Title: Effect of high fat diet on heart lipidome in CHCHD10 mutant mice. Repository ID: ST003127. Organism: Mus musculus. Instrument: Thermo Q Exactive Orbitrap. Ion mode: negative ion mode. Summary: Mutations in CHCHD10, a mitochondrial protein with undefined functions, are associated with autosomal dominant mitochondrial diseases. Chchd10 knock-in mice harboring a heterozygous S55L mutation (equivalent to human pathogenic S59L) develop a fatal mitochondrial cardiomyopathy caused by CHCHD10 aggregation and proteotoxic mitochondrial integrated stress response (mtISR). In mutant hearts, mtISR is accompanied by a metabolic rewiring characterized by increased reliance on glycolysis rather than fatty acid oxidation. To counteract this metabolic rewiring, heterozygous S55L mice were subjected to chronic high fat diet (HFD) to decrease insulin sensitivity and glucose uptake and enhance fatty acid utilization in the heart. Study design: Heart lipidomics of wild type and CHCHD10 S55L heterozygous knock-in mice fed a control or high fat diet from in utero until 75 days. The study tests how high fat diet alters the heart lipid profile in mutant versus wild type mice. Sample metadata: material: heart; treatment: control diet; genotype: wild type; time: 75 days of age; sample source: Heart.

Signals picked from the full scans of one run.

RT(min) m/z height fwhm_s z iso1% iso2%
21.52 779.651 1.2e5 11 1 66 27
21.52 918.760 8.5e4 9 1 61 -
21.52 644.597 6.7e4 9 1 66 -
21.52 932.776 6.5e4 8 - - -
21.52 1222.120 5.8e4 5 1 78 61
21.52 834.632 5.4e4 12 - - -
21.52 805.479 5.0e4 11 1 57 -
21.52 596.563 4.7e4 8 - - -
21.52 876.613 4.7e4 9 - - -
21.54 717.433 2.5e5 9 1 38 57
21.54 737.491 1.8e5 9 1 44 -
21.54 836.617 1.6e5 8 1 41 -
21.54 753.410 1.5e5 9 1 42 87
21.54 886.753 4.7e4 11 - - -
21.56 1000.737 1.5e5 7 1 67 26
21.56 841.571 1.4e5 8 1 60 -
21.56 393.172 8.1e4 45 - - -
21.58 622.579 5.2e5 9 1 48 16
21.58 824.581 2.0e5 11 1 49 -
21.58 1026.754 1.6e5 11 1 65 22
21.58 670.600 1.1e5 13 1 49 -
21.58 905.661 8.7e4 12 1 64 -
21.58 879.646 7.2e4 7 1 42 -
21.58 892.566 5.7e4 7 - - -
21.58 956.659 5.6e4 13 1 71 -
21.58 779.425 5.6e4 5 - - -
21.60 888.671 5.6e5 12 1 57 20
21.60 1465.970 5.5e5 595 1 43 -
21.60 885.708 2.5e5 11 1 58 -
21.60 938.687 1.7e5 9 1 56 -
21.60 743.448 8.4e4 12 1 62 80
21.60 815.554 7.8e4 9 1 49 -
21.60 612.550 6.8e4 8 1 54 -
21.62 686.577 2.4e5 11 1 63 -
21.62 618.581 2.3e5 9 1 42 15
21.62 848.696 1.6e5 9 - - -
21.62 798.565 9.2e4 9 1 60 -
21.62 720.372 8.1e4 8 - - -
21.62 763.508 6.9e4 12 1 49 -
21.62 864.664 6.7e4 11 - - -
21.62 930.762 4.8e4 5 - - -
21.64 1033.749 2.8e5 12 1 70 25
21.64 782.608 2.1e5 21 - - -
21.64 874.700 2.1e5 8 1 46 -
21.64 1029.648 7.8e4 13 - - -
21.64 894.622 7.6e4 20 1 47 -
21.64 805.670 5.8e4 8 1 71 -
21.64 778.614 5.1e4 19 - - -
21.64 910.663 5.0e4 11 - - -
21.64 1070.613 4.4e4 12 - - -
21.66 842.674 4.8e5 8 1 58 15
21.66 799.666 4.2e5 9 1 38 16
21.66 917.651 3.1e5 12 1 48 41
21.66 1012.657 2.5e5 13 1 51 17
21.66 703.567 1.5e5 11 1 43 -
21.66 943.653 1.4e5 12 - - -
21.66 911.662 1.1e5 11 1 54 -
21.66 1080.643 1.1e5 13 1 47 -
21.66 1004.620 1.0e5 9 1 67 -
21.66 1011.641 6.9e4 11 - - -
21.66 1217.798 6.4e4 22 1 69 -
21.66 1075.719 6.3e4 11 1 61 -
21.66 1001.781 6.2e4 9 - - -
21.66 974.674 6.1e4 6 - - -
21.66 1057.638 5.8e4 11 1 62 -
21.66 1068.760 5.0e4 9 1 71 -
21.66 762.509 5.0e4 38 - - -
21.66 960.644 4.8e4 12 - - -
21.66 1053.627 4.6e4 11 - - -
21.66 1019.618 4.5e4 13 1 62 -
21.68 995.668 5.3e5 12 1 56 17
21.68 749.589 3.9e5 9 1 61 20
21.68 934.641 1.6e5 13 1 55 49
21.68 1063.656 1.4e5 12 1 51 14
21.68 989.651 1.1e5 12 1 74 -
21.68 1002.629 7.3e4 14 - - -
21.68 860.782 7.0e4 8 - - -
21.68 214.926 6.1e4 9 - - -
21.68 677.547 4.4e4 13 1 63 -
21.70 985.638 1.0e5 13 1 54 49
21.70 1097.636 5.4e4 11 1 53 -
21.70 1030.651 4.4e4 12 - - -
21.72 758.605 4.4e5 17 1 45 14
21.72 783.612 1.1e5 20 - - -
21.72 1000.774 9.7e4 11 - - -
21.72 973.673 6.4e4 8 - - -
21.72 826.594 4.7e4 12 1 64 -
21.74 961.660 2.6e5 14 1 53 16
21.74 1046.634 9.0e4 13 1 70 -
21.74 1003.631 4.9e4 12 - - -
21.74 659.541 4.4e4 8 - - -
21.76 914.688 3.5e5 8 1 67 20
21.76 1052.771 2.4e5 10 1 71 23
21.76 982.675 4.4e4 10 1 48 -
21.80 872.686 4.5e5 8 1 52 -
21.80 1057.750 3.0e5 10 1 75 -
21.80 727.622 2.8e5 10 1 48 10
21.80 710.632 2.8e5 10 1 53 12
21.80 826.636 2.4e5 10 1 55 14
21.80 700.603 9.1e4 11 - - -
21.80 940.670 6.0e4 7 1 43 -
21.80 784.624 5.7e4 14 1 39 -
21.80 826.679 4.5e4 8 1 68 -
21.86 640.590 2.5e5 8 1 47 9
21.86 657.581 2.1e5 8 1 48 11
21.86 1083.765 6.0e4 23 - - -
21.88 800.620 5.1e5 10 1 52 12
21.88 850.635 4.7e5 10 1 47 15
21.88 868.607 6.1e4 10 1 49 -
21.88 885.597 5.4e4 8 1 51 -
21.88 765.627 5.2e4 14 1 46 -
21.88 918.620 5.1e4 8 1 59 -
21.88 935.611 4.5e4 7 - - -
21.90 701.606 3.0e5 14 1 51 13
21.90 771.641 9.8e4 11 1 48 -
21.90 985.748 7.4e4 10 1 40 -
21.90 1084.769 6.6e4 17 - - -
21.92 720.577 1.9e5 8 1 47 -
21.92 674.587 1.2e5 14 1 37 34
21.92 704.622 9.3e4 11 1 45 -
21.92 606.583 9.2e4 8 1 51 -
21.92 721.612 8.8e4 7 1 35 -
21.92 731.449 6.2e4 7 1 49 69
21.92 766.571 5.7e4 7 1 64 -
21.94 684.616 3.3e5 14 1 44 13
21.94 902.688 7.3e4 11 1 58 -
21.98 873.678 2.9e5 6 1 49 19
21.98 862.711 2.7e5 11 1 26 -
21.98 846.659 2.0e5 11 1 53 -
21.98 746.593 1.2e5 7 1 65 24
21.98 632.597 6.5e4 10 1 39 -
21.98 636.596 6.2e4 10 - - -
21.98 1026.755 5.3e4 10 1 58 -
21.98 879.702 5.0e4 12 1 36 -
22.00 924.677 1.2e5 7 1 66 21
22.00 941.699 1.0e5 13 1 54 -
22.00 717.714 5.0e4 20 1 54 -
22.02 705.577 3.9e5 6 1 41 -
22.02 751.568 1.8e5 7 1 55 22
22.02 1149.798 6.4e4 12 1 65 -
22.02 958.687 4.8e4 10 1 43 -
22.08 492.110 1.0e5 29 1 28 105
22.08 754.658 6.9e4 11 1 48 -
22.08 731.599 6.8e4 8 1 41 -
22.08 1123.781 6.0e4 11 1 75 35
22.08 986.760 4.4e4 7 1 47 -
22.10 983.735 2.2e5 10 1 70 -
22.10 1077.737 2.2e5 8 1 55 22
22.10 1094.727 1.9e5 10 1 63 -
22.10 632.887 1.3e5 25 - - -
22.10 808.405 8.5e4 5 1 42 87
22.10 600.897 7.0e4 28 - - -
22.10 424.178 6.2e4 38 - - -
22.10 1067.708 5.5e4 7 1 82 56
22.10 1145.725 5.2e4 7 1 69 -
22.10 744.625 4.4e4 18 - - -
22.12 1028.771 5.8e5 8 1 66 26
22.12 634.882 2.7e5 24 1 51 35
22.12 326.188 1.6e5 89 - - -
22.12 797.384 1.5e5 6 - - -
22.12 1059.766 1.3e5 12 1 64 -
22.12 992.809 1.0e5 8 1 74 26
22.12 848.680 9.6e4 7 - - -
22.12 601.896 7.7e4 22 - - -
22.12 782.389 7.0e4 6 1 49 106
22.12 1391.902 6.9e4 17 1 82 -
22.12 745.632 5.5e4 19 - - -
22.12 570.902 4.9e4 22 1 50 -
22.12 298.157 4.7e4 50 - - -
22.12 741.638 4.5e4 7 - - -
22.14 1054.786 2.6e5 9 1 90 40
22.14 602.892 1.6e5 24 1 44 35
22.14 633.886 1.6e5 24 - - -
22.14 312.172 1.3e5 82 - - -
22.14 852.648 8.2e4 9 1 46 -
22.14 313.165 5.0e4 32 - - -
22.16 771.480 1.7e5 6 1 47 58
22.16 807.458 1.3e5 6 1 38 66
22.16 806.599 9.8e4 14 1 63 -
22.16 396.147 8.9e4 37 - - -
22.16 410.162 8.8e4 39 1 26 -
22.16 958.791 7.7e4 18 - - -
22.16 746.515 5.3e4 50 - - -
22.16 327.180 4.7e4 31 - - -
22.16 781.511 4.6e4 5 1 75 -
22.18 1035.765 4.3e5 12 1 74 28
22.18 638.572 1.8e5 18 1 51 -
22.18 715.619 1.5e5 14 1 44 -
22.18 814.634 1.3e5 9 1 61 -
22.18 833.701 8.8e4 8 1 48 -
22.18 972.807 7.1e4 8 1 65 -
22.18 810.640 4.8e4 17 1 51 -
22.20 784.624 2.3e5 11 1 52 -
22.20 646.612 2.0e5 12 1 49 12
22.20 379.157 6.8e4 87 - - -
22.20 728.643 5.3e4 9 - - -
22.20 688.603 5.3e4 13 1 66 -
22.20 907.677 4.6e4 9 1 77 -
22.21 916.702 3.4e5 9 1 55 15
22.21 1367.903 3.1e5 9 1 81 35
